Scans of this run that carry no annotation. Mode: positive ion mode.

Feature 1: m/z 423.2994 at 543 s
150.030 34
167.146 32
173.080 31
220.936 24
226.949 34
253.170 36
271.171 36
281.019 42
283.265 30
288.919 83
297.882 35
308.915 42
314.195 28
315.201 40
321.140 32
321.254 30
325.208 31
325.872 31
334.391 34
337.126 30
338.128 43
367.194 54
367.248 28
371.258 33
381.666 32
385.169 28
385.231 29
390.192 44
390.688 35
420.280 36
420.330 25
421.221 100
421.262 41
421.339 29

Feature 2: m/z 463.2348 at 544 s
226.949 79
293.931 64
301.976 64
303.146 80
337.148 71
383.152 68
394.932 66
401.026 98
407.215 100
408.232 68
444.824 79
451.261 88
460.887 66
461.269 57

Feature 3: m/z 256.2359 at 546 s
74.044 59
75.039 51
95.083 52
107.087 98
107.130 75
109.100 53
125.132 54
135.124 59
136.118 47
143.142 52
144.141 47
150.138 70
153.122 44
171.990 76
189.165 53
191.179 100
192.186 58
209.188 49
238.144 62
238.258 91

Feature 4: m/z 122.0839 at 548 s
92.043 26
93.054 21
103.959 18
106.066 84
107.073 100
120.077 65

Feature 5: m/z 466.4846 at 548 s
146.114 38
242.271 46
243.266 33
265.970 46
275.168 43
287.214 50
305.139 33
327.092 47
330.280 59
332.175 32
352.199 34
354.182 52
391.233 69
417.275 70
430.957 32
432.296 64
433.302 74
443.323 44
451.447 32
453.221 34
461.246 38
463.266 37
463.302 100
464.290 43

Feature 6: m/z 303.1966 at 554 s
99.887 18
107.966 15
225.028 20
233.033 15
241.964 12
260.252 12
260.949 13
279.050 12
283.171 13
283.245 18
301.088 26
301.121 100
301.213 12

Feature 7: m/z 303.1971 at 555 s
121.093 24
135.093 19
135.119 15
206.931 18
230.945 15
232.985 16
241.194 15
241.862 15
263.195 17
263.909 15
278.090 23
300.722 21
301.077 17
301.127 100
301.199 15

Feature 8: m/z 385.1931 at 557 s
123.117 49
137.004 42
184.889 35
193.130 48
219.071 45
250.902 37
250.950 48
252.881 40
257.224 47
260.272 37
269.872 54
298.962 42
304.236 43
315.235 40
316.241 37
319.047 51
321.204 40
323.942 49
325.255 36
325.334 37
331.207 39
331.345 64
337.159 41
349.311 41
351.289 43
358.668 55
368.279 42
371.245 42
382.296 39
383.204 48
383.277 100
383.310 98
383.398 39

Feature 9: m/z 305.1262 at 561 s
73.887 44
148.079 50
160.996 38
169.992 39
199.170 49
213.042 46
216.888 42
217.906 38
219.095 42
238.913 45
242.107 34
277.143 39
278.915 53
303.111 100
303.226 99

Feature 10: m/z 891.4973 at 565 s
203.050 5
226.952 10
235.168 5
267.159 5
288.920 4
362.927 5
368.183 5
372.914 5
408.209 20
409.212 17
410.210 5
411.209 4
416.870 5
420.805 4
449.296 9
455.265 5
465.157 5
465.275 100
465.370 6
465.410 5
466.280 25
466.533 12
466.798 4
467.282 17
493.227 6
521.825 5
542.868 5
566.882 4
581.350 6
610.222 6
633.301 4
702.855 5
707.616 5
770.768 4
888.688 5
889.459 4

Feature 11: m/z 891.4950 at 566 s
138.071 3
158.962 3
236.938 3
246.190 3
282.927 3
288.930 3
301.175 4
362.928 4
393.072 3
408.207 14
408.266 3
409.211 19
410.218 6
415.230 3
430.916 3
449.305 4
451.172 3
460.537 3
465.277 100
466.278 33
466.524 3
467.283 16
467.529 3
468.282 5
469.334 4
484.659 3
498.892 3
530.264 3
643.009 3
755.884 4
770.862 3
845.274 3
878.884 3
887.519 3
889.564 5
889.702 3

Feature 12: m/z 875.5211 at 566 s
158.959 6
197.972 7
227.970 7
288.974 7
311.997 7
337.177 39
338.182 12
338.879 6
362.936 7
392.231 60
392.285 7
393.238 78
394.242 31
394.279 7
399.756 6
402.830 8
414.310 8
430.899 6
433.265 7
435.157 7
449.303 100
450.307 33
451.311 7
452.277 6
467.310 7
470.167 6
475.338 7
515.249 7
605.902 10
668.885 7
674.425 6
800.279 7
806.139 6
872.587 9
872.806 8
873.812 6

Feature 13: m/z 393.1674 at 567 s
144.175 44
149.024 28
150.028 34
167.032 29
172.113 31
235.025 31
254.293 34
258.083 46
299.164 37
331.261 33
334.311 40
348.211 42
353.060 40
353.290 32
355.186 37
361.277 33
367.878 31
375.004 38
377.316 38
390.257 100
391.160 38
391.211 67
393.164 28

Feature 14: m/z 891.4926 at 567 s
123.041 8
158.964 8
209.009 10
226.949 17
270.971 7
288.920 9
302.174 7
302.918 8
304.982 11
321.864 7
349.207 9
359.219 7
365.214 7
395.019 10
408.210 18
409.211 9
410.231 8
430.903 7
436.282 9
456.298 8
465.276 100
466.278 29
467.283 11
550.742 7
553.136 7
566.892 8
569.221 8
588.734 7
592.143 7
654.373 8
664.872 9
672.545 7
684.624 8
706.484 9
753.599 7
770.834 7

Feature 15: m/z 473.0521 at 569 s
116.053 20
117.934 7
118.051 4
172.118 27
174.108 6
195.101 6
196.106 6
200.961 6
212.084 6
226.948 6
268.964 6
270.020 4
284.019 7
298.989 5
303.108 5
429.285 4
432.301 5
432.346 5
440.687 6
456.672 5
457.420 5
470.296 7
471.105 100
471.214 6
471.279 8
471.309 9

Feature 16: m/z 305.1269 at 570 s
95.085 43
109.101 42
110.102 39
111.084 49
113.059 53
121.099 41
129.991 40
149.023 38
149.132 37
151.109 47
158.967 68
165.128 44
165.166 45
171.135 41
172.089 41
173.135 67
174.026 39
177.141 37
179.142 39
181.163 58
185.151 51
197.153 38
219.206 61
236.127 41
239.907 44
243.210 80
243.235 61
261.218 74
262.221 42
265.223 45
285.177 38
300.895 47
302.125 39
303.103 100
303.142 83
303.198 38

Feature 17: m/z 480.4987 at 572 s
243.288 85
254.972 100
255.220 68
303.229 81
305.170 59
315.165 61
347.249 59
409.189 59
442.288 68
463.355 47
464.204 64
464.354 100
477.280 42
477.314 81
477.353 81

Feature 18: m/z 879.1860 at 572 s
107.048 4
116.051 5
128.146 4
135.003 5
137.127 5
172.113 16
173.117 8
173.137 5
226.951 16
265.961 7
268.027 6
270.983 7
286.037 5
286.988 4
287.042 4
288.917 5
304.954 4
319.907 4
320.014 5
344.189 4
372.941 4
445.093 4
471.103 100
472.105 49
473.102 59
474.108 17
474.834 4
475.100 7
492.821 4
554.821 4
631.399 4
807.518 4
811.283 5
823.807 4
845.703 4
877.574 4

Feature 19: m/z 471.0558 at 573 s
116.053 48
128.145 15
140.068 10
141.129 13
155.967 10
158.962 14
170.108 14
172.116 100
173.119 19
194.806 12
195.065 9
204.086 10
239.235 11
268.023 9
272.894 9
286.035 34
288.035 24
292.789 9
330.168 11
336.924 22
343.060 11
381.327 11
395.158 16
401.343 11
415.270 9
425.295 15
451.302 14
457.266 11
464.929 11
467.557 13
468.273 9
468.303 11
468.534 20
468.791 11
469.289 77

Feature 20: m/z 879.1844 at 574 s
116.053 7
172.113 14
174.110 7
208.135 7
216.928 7
226.948 15
265.956 7
281.028 7
288.916 6
294.941 6
315.904 8
327.969 6
335.173 7
336.928 6
362.954 7
388.240 7
420.869 6
431.944 7
442.803 6
443.251 6
448.323 7
456.284 7
462.203 6
470.282 7
471.042 7
471.104 100
472.108 20
473.098 45
474.107 7
498.909 6
588.978 8
591.251 7
673.865 7
702.858 10
788.833 8
791.826 7

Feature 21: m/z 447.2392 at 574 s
128.952 20
155.148 26
158.969 20
158.996 26
163.146 21
167.069 20
172.104 22
203.177 23
226.951 100
243.061 28
295.229 19
307.227 23
314.184 22
325.157 24
360.116 20
376.037 21
381.291 27
385.141 23
391.230 24
394.243 25
395.121 23
407.185 19
409.250 23
410.773 20
414.115 20
415.282 21
427.164 20
443.356 20
444.278 23
444.317 20
445.238 39
445.303 19
445.336 41

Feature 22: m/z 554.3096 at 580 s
133.087 49
158.964 42
188.107 39
199.133 40
226.952 76
232.888 40
240.918 33
243.136 55
249.199 53
256.972 37
276.232 38
277.142 42
277.898 40
279.729 39
280.932 42
281.900 36
314.276 44
326.188 43
371.175 36
397.261 46
402.299 45
419.931 43
420.879 38
424.803 42
458.945 35
463.780 35
491.320 44
543.869 37
551.319 45
551.357 100
551.624 36
551.816 40
551.895 38
552.246 41
552.339 82
552.385 42

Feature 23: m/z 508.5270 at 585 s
133.081 44
144.076 55
155.178 39
190.967 40
199.096 38
221.134 42
226.023 39
226.952 50
232.125 50
254.283 53
256.299 55
257.169 42
284.327 39
295.119 57
305.155 48
323.232 44
329.228 39
355.261 34
357.150 36
389.045 46
427.394 36
437.242 45
438.241 100
443.297 42
469.243 44
469.335 29
475.302 44
491.548 41
499.344 38
505.350 36
506.335 30

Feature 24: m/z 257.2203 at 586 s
101.060 2
103.072 4
117.086 2
125.097 5
126.102 2
131.112 3
139.114 3
145.096 3
145.125 2
146.126 3
149.130 3
169.159 2
171.030 2
173.161 3
174.160 2
181.165 2
191.193 3
205.185 3
209.193 3
211.210 3
229.216 100
230.219 18
231.226 4
239.152 2
247.180 2
247.227 23
248.230 4

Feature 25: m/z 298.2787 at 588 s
109.098 14
117.971 14
153.142 13
158.967 16
184.890 16
185.895 16
186.911 15
195.051 15
229.218 73
230.048 13
230.223 11
247.224 17
248.235 13
257.247 100
258.261 31
283.168 14

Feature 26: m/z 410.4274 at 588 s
109.102 74
155.000 69
205.945 58
214.251 55
220.945 71
245.060 69
301.147 63
301.202 60
330.241 76
337.247 66
353.284 66
354.216 77
369.857 58
371.179 100
391.345 56
398.206 68

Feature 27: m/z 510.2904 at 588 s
90.977 8
159.132 9
166.088 11
171.007 10
171.137 10
177.117 7
209.182 8
213.074 9
218.114 7
226.952 12
229.217 15
230.221 17
257.247 56
258.252 8
261.078 9
266.089 11
267.146 9
304.979 18
319.167 9
354.811 8
371.095 8
384.123 9
417.244 7
419.226 10
441.299 8
442.879 10
463.857 8
465.226 9
466.201 10
471.106 10
492.544 9
507.325 20
507.803 14
508.280 12
508.328 16
508.583 100

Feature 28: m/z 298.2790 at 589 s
58.935 7
111.078 7
117.091 8
130.016 8
131.108 10
139.106 8
150.137 7
173.169 8
184.891 11
185.060 7
185.217 9
204.072 8
215.892 7
217.756 8
227.948 8
229.216 46
229.258 11
230.219 9
235.272 8
237.282 8
245.079 7
247.227 18
249.231 9
251.201 16
251.232 7
252.876 8
257.247 100
258.248 20
266.245 7
273.872 11
277.994 8
281.329 7
283.178 9
285.171 8
296.246 8

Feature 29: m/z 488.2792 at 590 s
111.040 35
127.083 48
129.987 40
145.958 33
158.959 39
188.104 37
226.947 42
227.054 44
246.083 37
274.188 32
293.054 37
296.187 29
314.244 41
329.839 33
353.058 29
353.272 34
357.191 30
376.226 36
395.236 36
416.260 32
431.289 32
432.283 36
446.984 34
447.219 29
447.267 35
456.263 41
472.984 31
477.343 41
485.287 100
485.380 42
485.798 98
486.367 42
486.404 29
486.488 31
488.274 36

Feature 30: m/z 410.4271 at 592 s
103.034 59
119.087 85
204.986 66
214.249 100
245.060 64
259.220 78
270.310 54
293.249 81
321.218 86
352.282 64
353.284 66
366.280 66
368.290 90
370.171 70
371.155 54
371.279 70
392.299 61
393.336 68
408.474 90

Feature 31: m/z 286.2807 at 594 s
95.087 18
97.066 18
97.100 16
98.064 17
115.080 17
125.097 21
126.136 19
131.099 17
136.121 19
138.136 21
141.128 16
144.098 17
149.135 22
150.138 17
153.123 17
153.167 22
164.154 21
175.113 19
177.165 18
182.164 20
196.223 16
202.127 16
204.187 20
208.207 17
220.215 100
221.216 26
228.207 19
237.224 38
238.226 64
239.228 24
259.220 19
266.278 15
269.310 16
284.267 64
284.301 53
284.334 25

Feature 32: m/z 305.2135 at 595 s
77.925 80
132.985 72
213.269 98
214.946 72
238.955 100
255.125 69
260.214 76
261.188 65
275.085 80
302.232 76
303.138 65
303.181 87

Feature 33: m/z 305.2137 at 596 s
113.062 65
166.953 57
167.996 50
185.117 51
212.238 58
224.885 50
233.982 69
242.159 49
247.149 50
260.888 68
264.051 63
265.064 50
272.878 74
281.850 50
284.888 54
286.183 61
287.194 56
303.110 100
303.138 79
303.188 56

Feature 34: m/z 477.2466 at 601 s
133.089 73
150.133 60
175.147 62
189.025 48
191.127 73
195.110 59
199.161 66
200.949 62
226.946 55
233.149 53
277.215 55
306.263 55
306.907 68
320.317 58
378.666 55
393.277 68
398.099 49
404.341 52
409.162 56
459.278 38
474.100 100
474.321 44
474.355 44
475.096 58
475.160 53
475.190 52
475.298 52
475.352 82

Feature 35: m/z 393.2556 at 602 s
121.032 11
129.056 13
149.025 100
149.132 14
150.025 28
151.021 12
167.033 43
172.115 13
206.087 14
212.876 13
281.168 10
282.181 13
290.183 15
315.165 16
319.092 12
391.109 12
391.234 17
391.280 9

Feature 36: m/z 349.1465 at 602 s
113.096 31
160.130 35
217.075 31
331.258 40
346.149 40
346.234 31
347.166 61
347.251 100
349.143 34

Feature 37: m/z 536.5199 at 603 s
215.092 3
223.066 3
227.207 2
265.979 2
271.122 2
285.295 3
299.057 2
371.179 2
473.322 2
495.300 100
496.302 42
497.302 5
500.997 3
510.336 2
521.510 2
534.810 2

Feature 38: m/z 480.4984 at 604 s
103.034 23
189.020 26
226.949 22
228.268 26
243.284 23
251.160 28
256.292 25
285.002 28
318.236 21
345.249 20
376.199 26
393.307 22
413.265 100
413.957 20
414.275 46
430.275 30
437.280 25
439.292 20
439.330 23
441.300 46
444.307 24
468.411 26
477.314 23
478.223 19
478.329 39

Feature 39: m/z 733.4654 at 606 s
119.087 45
129.993 38
158.963 48
184.094 58
209.043 38
226.879 42
226.948 100
280.894 45
312.183 36
351.105 43
353.043 41
379.176 35
426.218 35
430.916 64
437.245 33
461.916 38
469.919 37
474.313 34
512.847 39
514.344 40
566.890 37
574.540 34
603.503 45
661.190 34
668.363 40
671.294 46
673.467 36
685.565 36
728.803 38
729.518 36
730.438 66
730.498 36
730.581 35
730.841 37
730.981 38
731.522 46

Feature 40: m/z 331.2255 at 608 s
131.085 73
193.083 100
255.137 75
263.195 83
265.956 90
273.230 75
293.246 100
309.752 94
329.088 67
329.196 71
329.250 77

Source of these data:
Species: Cyanobacteria
Instrument: maXis
Preparation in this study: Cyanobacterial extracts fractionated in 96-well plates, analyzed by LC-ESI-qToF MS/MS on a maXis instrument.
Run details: method: LC-ESI-qToF MS/MS, maXis
Title: Cyanobacteria
